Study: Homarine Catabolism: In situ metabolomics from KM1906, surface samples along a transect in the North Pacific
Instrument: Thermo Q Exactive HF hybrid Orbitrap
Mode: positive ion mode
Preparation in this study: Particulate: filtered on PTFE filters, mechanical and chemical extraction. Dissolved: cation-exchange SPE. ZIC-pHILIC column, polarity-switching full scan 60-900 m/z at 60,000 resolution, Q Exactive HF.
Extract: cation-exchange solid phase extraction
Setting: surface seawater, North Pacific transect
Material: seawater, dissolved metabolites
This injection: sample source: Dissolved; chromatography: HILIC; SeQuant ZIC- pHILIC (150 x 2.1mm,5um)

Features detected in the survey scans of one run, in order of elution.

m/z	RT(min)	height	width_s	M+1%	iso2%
126.066	2.55	2.2e4	33	-	-
354.940	2.55	2.2e4	29	-	-
314.148	2.55	1.7e4	18	-	-
198.149	2.55	1.4e4	10	-	-
474.894	2.57	3.2e4	12	-	-
219.899	2.57	2.1e4	36	-	-
154.134	2.57	1.8e4	7	-	-
177.055	2.58	3.9e4	200	-	-
105.954	2.58	3.8e4	29	-	-
157.097	2.58	3.6e4	65	-	-
322.848	2.58	2.2e4	23	-	-
150.027	2.58	2.0e4	83	-	-
246.243	2.58	1.9e4	31	-	-
382.877	2.58	1.7e4	44	-	-
148.034	2.58	1.6e4	17	-	-
107.967	2.60	3.5e4	74	-	-
396.916	2.60	3.4e4	64	-	-
131.163	2.60	2.7e4	175	-	-
136.103	2.60	2.6e4	6	-	-
194.887	2.60	2.3e4	32	-	-
218.936	2.60	2.3e4	34	-	-
221.898	2.60	2.0e4	18	-	-
135.055	2.60	1.9e4	10	-	-
84.045	2.60	1.6e4	20	-	-
147.984	2.61	7.7e4	65	-	-
123.056	2.61	4.1e4	19	-	-
358.235	2.61	2.6e4	65	-	-
444.867	2.61	2.5e4	23	-	-
208.170	2.61	2.1e4	9	-	-
326.844	2.61	1.6e4	17	-	-
183.030	2.61	1.6e4	23	-	-
187.050	2.61	1.5e4	19	-	-
237.946	2.61	1.5e4	8	-	-
88.051	2.63	2.9e4	38	-	-
156.991	2.63	2.0e4	42	-	-
115.069	2.63	1.8e4	15	-	-
359.966	2.65	2.3e4	33	-	-
101.060	2.65	2.2e4	29	-	-
100.040	2.65	1.8e4	25	-	-
134.097	2.65	1.4e4	9	-	-
130.967	2.66	6.7e4	40	-	-
357.968	2.66	5.2e4	76	-	-
234.134	2.66	2.6e4	9	-	-
184.061	2.66	2.6e4	21	-	-
166.975	2.66	2.3e4	16	-	-
411.989	2.66	2.2e4	26	-	-
456.884	2.66	1.8e4	19	-	-
193.095	2.66	1.6e4	6	-	-
150.091	2.66	1.5e4	19	-	-
360.248	2.68	6.3e4	32	-	-
84.056	2.68	6.2e4	18	-	-
140.071	2.68	5.1e4	30	-	-
386.977	2.68	2.5e4	26	-	-
192.889	2.68	2.3e4	23	-	-
157.170	2.68	2.3e4	58	-	-
338.056	2.68	2.0e4	39	-	-
357.099	2.68	1.8e4	42	-	-
151.087	2.68	1.7e4	9	-	-
400.992	2.69	5.0e4	44	-	-
145.979	2.69	3.8e4	17	-	-
160.023	2.69	1.6e4	19	-	-
346.175	2.69	1.6e4	9	-	-
114.055	2.69	1.5e4	10	-	-
304.176	2.69	1.5e4	17	-	-
227.297	2.71	2.2e4	39	-	-
416.374	2.71	2.2e4	13	-	-
181.122	2.71	1.7e4	14	-	-
73.065	2.71	1.6e4	20	-	-
147.977	2.71	1.6e4	19	-	-
134.090	2.71	1.5e4	18	-	-
133.064	2.71	1.4e4	5	-	-
115.050	2.72	1.6e4	20	-	-
185.173	2.72	1.5e4	13	-	-
302.306	2.74	2.3e4	40	-	-
158.096	2.74	1.5e4	18	-	-
234.918	2.75	5.1e4	27	-	-
132.965	2.75	3.0e4	43	-	-
313.177	2.75	2.7e4	60	-	-
273.254	2.75	2.1e4	66	-	-
162.009	2.75	1.6e4	26	-	-
124.097	2.77	3.7e4	23	-	-
339.921	2.77	2.8e4	59	-	-
427.025	2.77	1.9e4	23	-	-
140.082	2.77	1.6e4	17	-	-
239.944	2.77	1.5e4	13	-	-
437.346	2.77	1.4e4	7	-	-
123.117	2.78	1.4e4	8	-	-
69.045	2.80	7.1e4	29	-	-
270.155	2.80	2.1e4	26	-	-
243.207	2.80	1.8e4	31	-	-
169.097	2.82	2.0e4	60	-	-
438.379	2.82	2.0e4	19	-	-
169.122	2.82	1.9e4	25	-	-
312.910	2.82	1.7e4	22	-	-
160.133	2.82	1.6e4	25	-	-
181.014	2.82	1.6e4	12	-	-
400.888	2.83	6.4e4	62	-	-
361.253	2.83	2.0e4	27	-	-
237.946	2.83	1.5e4	9	-	-
335.978	2.85	3.6e4	48	-	-
403.025	2.85	2.0e4	12	-	-
202.107	2.85	1.8e4	30	-	-
153.091	2.88	2.6e4	39	-	-
184.038	2.88	2.1e4	47	-	-
197.021	2.88	1.7e4	18	-	-
209.013	2.88	1.7e4	7	-	-
251.985	2.88	1.6e4	19	-	-
278.212	2.91	1.7e4	18	-	-
343.154	2.91	1.6e4	13	-	-
218.211	2.92	1.8e4	32	-	-
203.139	2.92	1.5e4	41	-	-
131.075	2.94	7.6e4	22	-	-
232.096	2.94	4.3e4	9	-	-
185.944	2.94	3.0e4	9	-	-
153.057	2.94	2.8e4	17	-	-
709.515	2.94	2.0e4	47	-	-
160.133	2.94	1.9e4	9	-	-
356.280	2.94	1.6e4	42	-	-
280.045	2.94	1.5e4	16	-	-
288.253	2.94	1.5e4	45	-	-
216.066	2.96	6.1e4	24	-	-
84.058	2.96	3.0e4	75	-	-
253.128	2.96	1.9e4	15	-	-
233.186	2.97	2.5e4	35	-	-
125.082	2.97	2.2e4	43	-	-
191.013	2.97	1.9e4	23	-	-
294.952	2.99	6.3e4	81	-	-
147.076	2.99	2.6e4	20	-	-
339.088	2.99	2.0e4	86	-	-
113.079	2.99	1.7e4	37	-	-
183.113	2.99	1.7e4	11	-	-
193.095	3.00	2.0e4	32	-	-
185.184	3.00	1.5e4	8	-	-
227.201	3.02	1.7e4	38	-	-
456.884	3.02	1.6e4	14	-	-
109.065	3.02	1.5e4	10	-	-
148.097	3.04	1.8e4	47	-	-
101.060	3.04	1.7e4	15	-	-
189.149	3.04	1.5e4	11	-	-
141.066	3.07	3.2e4	29	-	-
213.113	3.07	1.5e4	14	-	-
96.056	3.08	7.3e4	10	-	-
85.051	3.08	3.5e4	11	-	-
120.081	3.08	2.3e4	15	-	-
150.128	3.08	1.8e4	19	-	-
141.983	3.08	1.7e4	30	-	-
120.056	3.10	6.1e4	32	-	-
123.056	3.10	3.6e4	8	-	-
111.067	3.10	3.6e4	8	-	-
70.041	3.10	2.1e4	15	-	-
122.060	3.10	2.1e4	54	-	-
108.045	3.10	2.1e4	9	-	-
71.050	3.10	2.1e4	49	-	-
144.081	3.10	2.1e4	21	-	-
234.134	3.10	2.0e4	46	-	-
391.961	3.10	1.8e4	23	-	-
183.102	3.10	1.6e4	24	-	-
319.055	3.10	1.5e4	15	-	-
162.009	3.10	1.5e4	8	-	-
107.061	3.11	3.7e4	14	-	-
226.053	3.11	3.6e4	22	-	-
286.213	3.11	3.0e4	154	-	-
146.081	3.11	2.1e4	37	-	-
73.065	3.11	1.5e4	17	-	-
101.071	3.13	4.2e4	34	-	-
158.097	3.13	1.5e4	8	-	-
138.055	3.14	6.7e4	62	-	-
192.123	3.14	2.1e4	40	-	-
184.133	3.14	1.7e4	23	-	-
105.070	3.14	1.7e4	12	-	-
176.043	3.14	1.6e4	22	-	-
251.985	3.14	1.6e4	30	-	-
447.347	3.14	1.5e4	8	-	-
106.066	3.16	2.7e4	9	-	-
126.066	3.16	2.6e4	22	-	-
493.328	3.16	2.4e4	18	-	-
199.054	3.16	2.4e4	66	-	-
427.025	3.16	1.9e4	21	-	-
261.144	3.16	1.8e4	14	-	-
246.243	3.16	1.8e4	28	-	-
198.149	3.16	1.5e4	24	-	-
275.278	3.16	1.5e4	10	-	-
87.056	3.17	3.4e4	73	-	-
359.966	3.17	2.5e4	20	-	-
160.023	3.17	2.2e4	45	-	-
140.082	3.17	2.0e4	67	-	-
101.079	3.17	1.8e4	25	-	-
230.175	3.17	1.5e4	19	-	-
350.327	3.17	1.5e4	9	-	-
182.027	3.17	1.5e4	11	-	-
117.139	3.17	1.5e4	11	-	-
116.053	3.21	2.7e4	54	-	-
219.048	3.21	2.6e4	144	-	-
289.249	3.21	2.5e4	58	-	-
243.207	3.21	1.9e4	33	-	-
136.112	3.21	1.4e4	12	-	-
478.865	3.22	2.3e4	79	-	-
251.223	3.22	2.0e4	30	-	-
141.983	3.22	1.8e4	6	-	-
278.212	3.22	1.7e4	18	-	-
264.160	3.22	1.7e4	41	-	-
552.871	3.22	1.6e4	7	-	-
230.065	3.22	1.5e4	18	-	-
537.166	3.22	1.5e4	9	-	-
73.040	3.24	1.7e4	29	-	-
334.310	3.24	1.5e4	19	-	-
183.030	3.24	1.5e4	8	-	-
100.040	3.25	1.9e4	40	-	-
202.107	3.27	1.8e4	8	-	-
143.082	3.28	2.3e4	31	-	-
136.062	3.28	1.8e4	41	-	-
181.097	3.28	1.5e4	9	-	-
138.091	3.28	1.5e4	12	-	-
255.075	3.30	1.9e4	77	-	-
428.276	3.32	1.8e4	20	-	-
103.956	3.33	4.6e4	18	-	-
275.278	3.33	1.7e4	6	-	-
113.071	3.35	4.4e4	33	-	-
278.903	3.35	1.7e4	29	-	-
194.998	3.35	1.6e4	7	-	-
168.946	3.38	1.9e4	27	-	-
74.061	3.39	7.3e4	26	-	-
182.081	3.39	2.0e4	13	-	-
181.122	3.39	2.0e4	10	-	-
142.004	3.39	1.9e4	69	-	-
209.154	3.39	1.7e4	38	-	-
218.936	3.39	1.6e4	18	-	-
142.098	3.41	2.3e4	29	-	-
153.066	3.41	1.8e4	38	-	-
228.123	3.41	1.6e4	20	-	-
354.994	3.41	1.5e4	8	-	-
175.108	3.42	1.7e4	34	-	-
122.024	3.42	1.6e4	11	-	-
482.405	3.42	1.5e4	18	-	-
230.085	3.44	1.9e4	72	-	-
156.991	3.45	2.2e4	21	-	-
60.058	3.45	1.7e4	82	-	-
170.154	3.49	2.1e4	70	-	-
181.015	3.49	2.0e4	48	-	-
208.935	3.49	1.5e4	17	-	-
382.877	3.49	1.5e4	17	-	-
126.055	3.50	2.3e4	26	-	-
89.060	3.50	1.9e4	22	-	-
172.133	3.50	1.4e4	6	-	-
437.346	3.52	1.6e4	33	-	-
112.112	3.52	1.6e4	48	-	-
140.034	3.53	2.4e4	18	-	-
174.033	3.53	2.4e4	18	-	-
169.122	3.53	1.7e4	25	-	-
223.108	3.53	1.5e4	19	-	-
314.147	3.55	2.3e4	90	-	-
340.349	3.55	2.1e4	33	-	-
199.049	3.55	2.0e4	130	-	-
141.983	3.55	1.8e4	6	-	-
275.277	3.55	1.7e4	8	-	-
312.910	3.55	1.7e4	15	-	-
367.332	3.55	1.6e4	12	-	-
181.122	3.55	1.6e4	16	-	-
117.139	3.55	1.5e4	17	-	-
119.086	3.55	1.5e4	7	-	-
105.045	3.56	4.0e4	155	-	-
117.068	3.56	3.6e4	7	-	-
216.095	3.56	3.3e4	45	-	-
160.133	3.56	2.2e4	127	-	-
245.981	3.56	1.8e4	6	-	-
184.108	3.56	1.6e4	8	-	-
164.067	3.56	1.4e4	8	-	-
384.979	3.58	4.2e4	122	-	-
130.006	3.58	2.5e4	23	-	-
227.292	3.58	2.3e4	53	-	-
144.081	3.58	1.7e4	11	-	-
168.123	3.58	1.7e4	11	-	-
239.952	3.58	1.7e4	34	-	-
227.201	3.58	1.6e4	18	-	-
182.970	3.58	1.6e4	10	-	-
371.327	3.58	1.4e4	8	-	-
128.082	3.59	2.0e4	36	-	-
113.060	3.59	1.6e4	23	-	-
104.037	3.61	2.0e4	51	-	-
155.107	3.61	1.8e4	28	-	-
229.118	3.61	1.8e4	30	-	-
99.064	3.62	2.8e4	30	-	-
198.128	3.62	2.8e4	36	-	-
133.064	3.62	1.8e4	20	-	-
103.956	3.64	4.7e4	105	-	-
118.075	3.65	5.4e4	24	-	-
343.154	3.65	1.5e4	14	-	-
709.515	3.67	2.1e4	37	-	-
270.155	3.67	2.1e4	37	-	-
213.094	3.67	1.5e4	24	-	-
127.050	3.69	2.5e4	31	-	-
218.212	3.69	2.1e4	43	-	-
289.950	3.69	1.9e4	5	-	-
126.075	3.69	1.9e4	14	-	-
246.243	3.69	1.8e4	8	-	-
297.042	3.69	1.6e4	10	-	-
278.212	3.69	1.5e4	18	-	-
160.097	3.70	4.0e4	70	-	-
453.405	3.70	2.4e4	22	-	-
111.044	3.70	2.2e4	32	-	-
184.038	3.70	1.5e4	11	-	-
485.064	3.72	2.7e4	14	-	-
313.968	3.72	2.6e4	13	-	-
295.958	3.72	1.9e4	11	-	-
111.081	3.72	1.7e4	22	-	-
104.107	3.72	1.7e4	32	-	-
338.078	3.72	1.7e4	6	-	-
251.985	3.72	1.6e4	17	-	-
320.128	3.73	5.7e4	14	-	-
524.963	3.73	3.2e4	11	-	-
390.010	3.73	2.9e4	11	-	-
571.115	3.73	2.4e4	10	-	-
371.327	3.73	2.2e4	7	-	-
124.112	3.73	2.2e4	105	-	-
304.176	3.73	2.1e4	6	-	-
189.149	3.73	1.9e4	8	-	-
202.144	3.73	1.9e4	11	-	-
83.050	3.73	1.6e4	18	-	-
389.004	3.73	1.4e4	7	-	-
117.068	3.75	5.3e4	9	-	-
548.038	3.75	3.1e4	10	-	-
100.040	3.75	1.8e4	23	-	-
102.055	3.75	1.7e4	31	-	-
123.056	3.76	3.2e4	14	-	-
97.051	3.76	3.0e4	8	-	-
85.051	3.76	2.9e4	19	-	-
246.134	3.76	2.0e4	30	-	-
222.113	3.76	1.7e4	47	-	-
382.130	3.76	1.6e4	11	-	-
126.078	3.76	1.5e4	8	-	-
120.056	3.78	5.6e4	9	-	-
96.056	3.78	4.3e4	17	-	-
391.961	3.78	2.0e4	80	-	-
86.097	3.79	4.2e4	37	-	-
138.033	3.79	2.4e4	15	-	-
153.091	3.79	2.2e4	25	-	-
73.040	3.79	2.0e4	6	-	-
141.983	3.79	1.5e4	18	-	-
411.056	3.79	1.4e4	7	-	-
145.097	3.81	4.0e4	33	-	-
117.068	3.81	4.0e4	6	-	-
231.134	3.81	2.8e4	18	-	-
95.019	3.81	2.5e4	126	-	-
180.066	3.81	2.0e4	5	-	-
208.170	3.81	1.9e4	66	-	-
173.071	3.81	1.9e4	30	-	-
156.991	3.81	1.8e4	15	-	-
272.150	3.81	1.4e4	11	-	-
136.112	3.81	1.4e4	6	-	-
118.123	3.82	7.1e4	38	-	-
159.999	3.82	4.7e4	22	-	-
335.978	3.82	3.9e4	71	-	-
84.045	3.82	3.5e4	30	-	-
117.041	3.82	2.9e4	21	-	-
460.270	3.82	2.1e4	39	-	-
101.079	3.82	1.8e4	32	-	-
153.077	3.84	1.8e4	29	-	-
124.076	3.84	1.8e4	11	-	-
155.082	3.84	1.7e4	37	-	-
89.060	3.84	1.6e4	8	-	-
202.032	3.86	2.0e4	19	-	-
158.097	3.86	1.9e4	77	-	-
209.013	3.86	1.8e4	125	-	-
316.285	3.87	2.0e4	111	-	-
240.232	3.87	1.9e4	19	-	-
198.149	3.87	1.9e4	26	-	-
228.123	3.87	1.8e4	18	-	-
183.102	3.87	1.7e4	44	-	-
381.384	3.87	1.6e4	9	-	-
261.144	3.87	1.6e4	9	-	-
261.121	3.89	4.6e4	72	-	-
229.118	3.89	2.1e4	6	-	-
227.289	3.89	1.9e4	8	-	-
108.045	3.89	1.6e4	26	-	-
169.122	3.89	1.5e4	8	-	-
187.126	3.90	2.9e4	56	-	-
322.910	3.90	2.2e4	63	-	-
125.096	3.90	1.7e4	14	-	-
193.095	3.90	1.5e4	26	-	-
161.005	3.92	7.3e4	23	-	-
168.066	3.92	1.9e4	33	-	-
113.060	3.92	1.5e4	8	-	-
399.395	3.92	1.5e4	50	-	-
97.992	3.92	1.5e4	4	-	-
68.050	3.93	2.6e4	44	-	-
98.084	3.93	2.4e4	6	-	-
428.276	3.93	2.1e4	85	-	-
144.102	3.93	1.5e4	7	-	-
159.030	3.95	2.8e4	26	-	-
227.201	3.95	2.1e4	19	-	-
318.300	3.95	1.9e4	22	-	-
198.113	3.95	1.7e4	31	-	-
184.108	3.95	1.7e4	15	-	-
192.123	3.95	1.7e4	61	-	-
427.026	3.95	1.5e4	7	-	-
202.217	3.96	2.0e4	39	-	-
173.092	3.96	1.5e4	6	-	-
134.097	3.98	1.6e4	10	-	-
356.280	3.98	1.5e4	20	-	-
143.082	3.99	2.0e4	36	-	-
